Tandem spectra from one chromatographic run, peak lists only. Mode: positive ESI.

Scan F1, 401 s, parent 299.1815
strong (>30%): 299.1833
medium (5-30%): 132.9895 175.0331 240.2298 253.2595 257.2730 275.8681 277.0246 282.2834

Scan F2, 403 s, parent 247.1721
strong (>30%): 124.0872
medium (5-30%): 80.9495 165.1131 189.1143 206.1382
weak (<5%): 78.0848 119.9750 147.0614 148.0931 235.8914

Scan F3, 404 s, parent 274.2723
strong (>30%): 274.2728
medium (5-30%): 80.9488 107.9694 143.9938 160.0625 228.2277 231.2505 234.9790 257.2731

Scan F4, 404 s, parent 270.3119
strong (>30%): 185.2081 186.2234 201.0311 220.9507 254.2517 255.1640

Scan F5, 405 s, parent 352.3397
strong (>30%): 329.3238 352.3409
medium (5-30%): 75.0269 85.0486 87.0630 91.0583 99.0639 111.1170 127.0971 330.3272

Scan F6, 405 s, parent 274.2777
strong (>30%): 274.2747
medium (5-30%): 80.9497 82.9234 106.0863 151.0988 212.2366 216.9794
weak (<5%): 215.0680 256.2528

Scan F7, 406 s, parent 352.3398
strong (>30%): 329.3233 352.3403
medium (5-30%): 75.0276 87.0636 93.0407 99.0650 133.1071 175.1519 231.2142 330.3241

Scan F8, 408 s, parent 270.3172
strong (>30%): 270.3156
medium (5-30%): 80.9506 145.0856 150.9698 246.8631 259.1399

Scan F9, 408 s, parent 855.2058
strong (>30%): 225.0461 356.0817 371.1013 855.2081
medium (5-30%): 223.0580 282.0539 355.0806 372.1007 373.0962 429.0966

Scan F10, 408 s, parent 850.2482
strong (>30%): 342.0191 355.0698 356.0700 359.0313 371.1039 429.0902
medium (5-30%): 267.0012 299.0598 341.0143 445.1331

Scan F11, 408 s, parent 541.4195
strong (>30%): 541.4171
medium (5-30%): 128.0354 256.8213 281.1365 281.3011 313.8459 350.9994 356.0652 372.2067 538.5377

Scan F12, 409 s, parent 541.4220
strong (>30%): 541.4213
medium (5-30%): 107.9682 133.9821 242.8439 311.3073 374.9280 414.0331 476.2909 538.5519 539.2997

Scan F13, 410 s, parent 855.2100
strong (>30%): 855.2082
medium (5-30%): 299.0722 355.0701 357.0680 361.0315 371.0968 372.1010 373.1057 447.1163 853.2512

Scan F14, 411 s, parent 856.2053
strong (>30%): 856.2144
medium (5-30%): 221.9282 356.0785 357.0696 373.0905 429.1002 432.0869 445.1252 448.1263 547.9906

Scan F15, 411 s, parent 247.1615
strong (>30%): 124.0889
medium (5-30%): 80.9506 107.9709 125.0872 148.0918 235.8963 247.1641
weak (<5%): 165.1144 166.1189 223.9887

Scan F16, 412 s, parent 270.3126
strong (>30%): 270.3148
medium (5-30%): 96.9213 153.0618 186.2179 254.2457 255.2552 266.9720 268.2523

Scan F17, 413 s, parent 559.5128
strong (>30%): 559.5137
medium (5-30%): 86.0977 242.8453 272.1490 343.7823 381.2840 434.1682 452.9244 557.4377 557.4847

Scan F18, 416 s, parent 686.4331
strong (>30%): 686.4382
medium (5-30%): 197.9237 218.9149 281.1464 362.0887 364.9950 445.1283 549.7901 644.1934 684.7997

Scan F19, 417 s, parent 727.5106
strong (>30%): 685.4365
medium (5-30%): 161.0298 269.0865 388.8007 394.7635 433.2017 488.2949 686.4323 688.4565 727.5070

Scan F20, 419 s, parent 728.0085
strong (>30%): 685.4346 686.4346
medium (5-30%): 208.8933 265.1340 266.8473 323.1359 406.2346 446.2652 559.4191 687.4323

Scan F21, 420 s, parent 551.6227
strong (>30%): 124.0461 181.0430 183.0086 225.1688 236.9158 256.1267 293.1797 301.1745 396.3104 549.3610

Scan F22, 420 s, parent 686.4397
strong (>30%): 686.4365
medium (5-30%): 206.8956 242.0543 286.8687 391.7960 391.8904 521.8853 541.1956 638.0414 660.9672

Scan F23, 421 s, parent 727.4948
strong (>30%): 685.4328 686.4384
medium (5-30%): 157.1656 232.0265 280.8931 501.2578 597.6826 611.9042 687.4368 725.4225

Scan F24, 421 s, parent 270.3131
strong (>30%): 270.3148
medium (5-30%): 82.9442 148.0871 162.1011 183.9365 189.1122 213.9803 214.8972 254.2420 255.2415

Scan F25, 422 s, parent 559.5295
strong (>30%): 559.5219
medium (5-30%): 129.9867 212.9649 258.9296 263.1652 266.8622 395.9475 503.0392 556.4329 557.3697

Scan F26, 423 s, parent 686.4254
strong (>30%): 83.0223 119.9522 169.1983 180.9571 221.1201 226.9454 381.3121 514.9008 547.1623 683.2574

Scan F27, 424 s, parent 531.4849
strong (>30%): 531.4919
medium (5-30%): 184.2109 206.8960 226.9486 262.0079 269.8298 361.8557 366.0392 375.2661 529.3534

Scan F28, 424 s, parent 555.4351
strong (>30%): 555.4355
medium (5-30%): 80.9517 136.0461 195.0177 312.9316 324.8177 466.8344 512.9890 553.2950 553.4840

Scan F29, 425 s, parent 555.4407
strong (>30%): 555.4371
medium (5-30%): 80.9495 283.2612 358.1500 362.8744 510.4951 552.2979 552.6370 553.2812 553.6288

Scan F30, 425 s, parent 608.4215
strong (>30%): 608.4210
medium (5-30%): 175.0206 189.0089 254.1035 282.2802 422.2541 520.7993 549.4751 603.4155 605.3782

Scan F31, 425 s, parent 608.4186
strong (>30%): 608.4202
medium (5-30%): 132.9903 236.9092 237.1463 293.1367 328.9883 345.1618 381.3000 564.9958 605.4315

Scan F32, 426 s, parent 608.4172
strong (>30%): 608.4208
medium (5-30%): 181.0795 226.9529 276.9844 286.9637 327.9994 438.1956 540.8830 605.4337 606.4866

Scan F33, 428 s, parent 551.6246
strong (>30%): 551.6300
medium (5-30%): 82.9489 142.9383 150.9353 172.0090 218.9222 277.1992 298.3405 371.1640 528.0106

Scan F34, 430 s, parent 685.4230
strong (>30%): 196.8641 208.8838 216.9221 282.8965 290.9554 339.1188 396.9575 429.9963 525.4008 569.3834

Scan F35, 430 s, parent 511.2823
strong (>30%): 142.9387
medium (5-30%): 158.9697 184.8895 196.8624 198.8627 216.9221 218.9094 283.2772 308.0226 509.5150

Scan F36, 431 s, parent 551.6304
strong (>30%): 142.9389 551.6327
medium (5-30%): 158.9610 212.9843 380.0738 405.1986 483.2561 484.8565 511.2836 511.7301

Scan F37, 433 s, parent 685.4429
strong (>30%): 685.4366
medium (5-30%): 547.0048
weak (<5%): 211.0286 321.1376 353.2682 390.3101 397.0837 456.9689 548.9992 610.3942

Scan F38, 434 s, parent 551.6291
strong (>30%): 142.9388 511.2871 551.6300
medium (5-30%): 143.9380 185.0461 223.0572 251.1372 298.3477 319.9915 512.2928

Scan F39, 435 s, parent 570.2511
strong (>30%): 164.9202
medium (5-30%): 175.0042 196.8652 200.9021 201.0185 202.8932 216.9242 383.2400 402.9222 568.6069

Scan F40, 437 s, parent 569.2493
strong (>30%): 164.9198
medium (5-30%): 158.9134 166.9277 200.9011 293.1395 300.3096 344.7697 485.8963 567.1685 567.3794

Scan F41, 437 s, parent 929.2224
strong (>30%): 355.0674 929.2184
medium (5-30%): 327.1424 356.0656 357.0697 371.0909 372.0974 373.0926 429.0831 447.1189

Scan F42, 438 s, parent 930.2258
strong (>30%): 373.0997 930.2219
medium (5-30%): 301.0571 343.0156 355.0686 358.7580 372.1017 431.0799 862.9865 915.5583

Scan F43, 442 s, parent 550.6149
strong (>30%): 136.0490 142.9389 158.9635 298.3448 511.2825
medium (5-30%): 90.9789 96.9231 268.2904 297.3403 512.2826

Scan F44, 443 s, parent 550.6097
strong (>30%): 142.9391 298.3434
medium (5-30%): 176.9918 208.8913 243.0523 268.9629 286.9066 299.3564 443.0915 511.2834

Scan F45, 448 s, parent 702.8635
strong (>30%): 158.9621 226.9520 430.9107
medium (5-30%): 132.0048 291.9001 362.9236 363.9403 498.9192 568.8529 665.0077

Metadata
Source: Homo sapiens
Instrument: maXis
Project: DrugMetabolism
